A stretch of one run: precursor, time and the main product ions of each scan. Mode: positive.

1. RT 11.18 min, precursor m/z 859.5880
83.0859:63 87.0429:100 344.2202:54 375.2451:73 440.1463:74 550.3364:48 561.3303:65 603.3426:83 717.3040:40 859.5799:96

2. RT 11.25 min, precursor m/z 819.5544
71.0839:73 119.0852:47 153.0531:100 285.0578:43 433.2842:64 436.2977:34 479.2142:29 593.3199:36 607.3810:32 636.3282:33

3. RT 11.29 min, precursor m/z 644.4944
55.0536:88 67.0533:100 67.0894:3 121.0993:40

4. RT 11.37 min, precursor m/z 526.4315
57.0700:100 73.0641:87 81.0694:95 89.0596:61 95.0857:97 526.4362:36

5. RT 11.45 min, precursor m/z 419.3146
55.0526:59 57.0682:8 71.0845:52 85.1012:32 149.0228:100

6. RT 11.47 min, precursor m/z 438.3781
89.0591:100 133.0846:74 147.1013:28 147.1133:37 177.1108:7 206.1198:10 239.1457:80 367.8036:3

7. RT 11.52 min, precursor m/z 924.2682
223.0620:23 281.0486:40 355.0680:94 356.0688:26 371.1004:100 372.1008:66 373.0969:23 429.0874:47 430.0920:36 445.1226:30

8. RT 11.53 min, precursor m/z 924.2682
73.0467:37 223.0637:20 281.0507:30 342.0137:18 355.0680:100 356.0728:25 357.0689:17 371.0986:20 372.1015:30 429.0878:24

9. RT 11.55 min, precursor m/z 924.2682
281.0479:62 341.0123:35 356.0667:29 371.1011:100 372.1020:91 373.0931:52 429.0865:59 430.0859:49 445.1167:43 446.1238:65

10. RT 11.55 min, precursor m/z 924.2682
55.0532:27 266.9941:26 281.0483:34 341.0154:100 343.0177:44 355.0674:62 356.0668:45 415.0306:24 429.0839:22 893.5253:22

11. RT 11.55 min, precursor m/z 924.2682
73.0464:100 74.0444:13 148.0656:22 208.0353:15 266.9973:13 281.0488:27 282.0560:16 301.0835:15 355.0699:21 524.1687:17

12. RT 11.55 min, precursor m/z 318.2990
99.0588:76 99.0964:1 256.2606:32 302.2180:8 318.3031:100

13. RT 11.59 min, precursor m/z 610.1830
73.0460:27 266.9981:35 269.0619:27 281.0513:38 339.0397:18 355.0709:100 356.0716:57 357.0675:90 400.9853:22 415.0348:15

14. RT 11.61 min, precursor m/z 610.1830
73.0457:20 221.0847:32 281.0502:35 282.0513:9 355.0698:100 356.0693:38 357.0653:32 358.0793:6 489.0556:10 610.1760:13

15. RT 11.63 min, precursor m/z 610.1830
73.0463:100 74.0486:9 147.0639:29 221.0837:29 222.0824:13 266.9976:53 267.9980:16 281.0489:16 355.0695:11 400.9853:10

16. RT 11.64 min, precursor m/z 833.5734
196.1021:2 417.3145:22 479.3053:4 535.4557:2 565.3715:16 619.4106:6 729.5660:2 833.5694:100

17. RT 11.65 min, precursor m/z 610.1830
147.0647:9 221.0834:30 222.0869:7 266.9985:8 281.0506:21 355.0684:100 356.0693:55 357.0670:27 415.0351:10 610.1798:10

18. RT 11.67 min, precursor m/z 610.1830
73.0463:11 221.0838:33 222.0858:7 281.0507:28 282.0496:7 355.0690:100 356.0702:40 357.0673:29 358.0683:8 610.1841:8

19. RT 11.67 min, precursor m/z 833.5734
231.2473:7 257.1747:4 355.0677:4 521.3005:8 577.3317:4 675.5309:2 720.0616:9 733.4373:5 734.3797:3 833.5721:100

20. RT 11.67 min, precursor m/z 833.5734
129.0537:10 131.0828:14 135.1168:12 267.2629:22 319.3016:10 521.3035:47 522.5145:7 750.3250:9 772.6069:11 833.5748:100

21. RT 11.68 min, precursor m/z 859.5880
463.3398:32 511.3277:21 579.3847:27 648.4653:7 758.5720:7 859.5898:100

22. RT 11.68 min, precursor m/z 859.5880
148.1181:12 307.2590:10 363.2989:10 365.2881:22 590.3788:28 603.4714:9 615.4165:13 663.5436:17 781.5212:32 859.5848:100

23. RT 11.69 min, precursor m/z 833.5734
315.2791:14 551.3651:5 562.4904:3 578.3273:4 611.5070:6 748.4131:5 767.3040:7 777.5215:7 787.2344:5 833.5767:100

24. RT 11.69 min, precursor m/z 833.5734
69.0681:23 198.0492:27 239.0909:16 307.1075:16 313.2711:17 521.3073:47 522.3104:19 533.3049:29 575.5118:18 833.5717:100

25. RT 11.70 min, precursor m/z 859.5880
274.1191:21 323.1824:8 428.2269:6 643.4324:12 645.6063:3 704.4622:6 782.5150:15 859.5917:100

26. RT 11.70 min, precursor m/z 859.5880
181.0453:43 186.0844:18 397.3010:28 503.3383:30 521.3043:42 547.3233:22 563.3458:26 587.4027:28 596.3306:19 859.5933:100

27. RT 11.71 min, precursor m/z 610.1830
73.0471:29 87.0442:10 147.0644:12 221.0827:28 223.0882:10 281.0497:36 355.0687:100 356.0672:22 357.0683:19 415.0353:15

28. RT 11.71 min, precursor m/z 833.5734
289.0983:7 307.2834:6 368.2911:12 423.2726:7 521.3154:5 536.0648:5 547.4297:4 574.2900:6 791.5594:12 833.5724:100

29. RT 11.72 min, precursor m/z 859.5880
135.1164:10 178.1332:3 283.0712:4 298.2433:3 311.2615:3 568.0509:13 663.3364:9 760.4281:5 789.4963:4 859.5859:100

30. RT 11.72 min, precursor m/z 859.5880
125.0947:24 165.0888:12 203.0648:23 313.2705:34 494.3849:18 521.3036:59 547.3216:21 605.3677:22 724.3334:17 859.5985:100

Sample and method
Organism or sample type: Tunicata
Acquired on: 6545 Q-TOF LC/MS
Study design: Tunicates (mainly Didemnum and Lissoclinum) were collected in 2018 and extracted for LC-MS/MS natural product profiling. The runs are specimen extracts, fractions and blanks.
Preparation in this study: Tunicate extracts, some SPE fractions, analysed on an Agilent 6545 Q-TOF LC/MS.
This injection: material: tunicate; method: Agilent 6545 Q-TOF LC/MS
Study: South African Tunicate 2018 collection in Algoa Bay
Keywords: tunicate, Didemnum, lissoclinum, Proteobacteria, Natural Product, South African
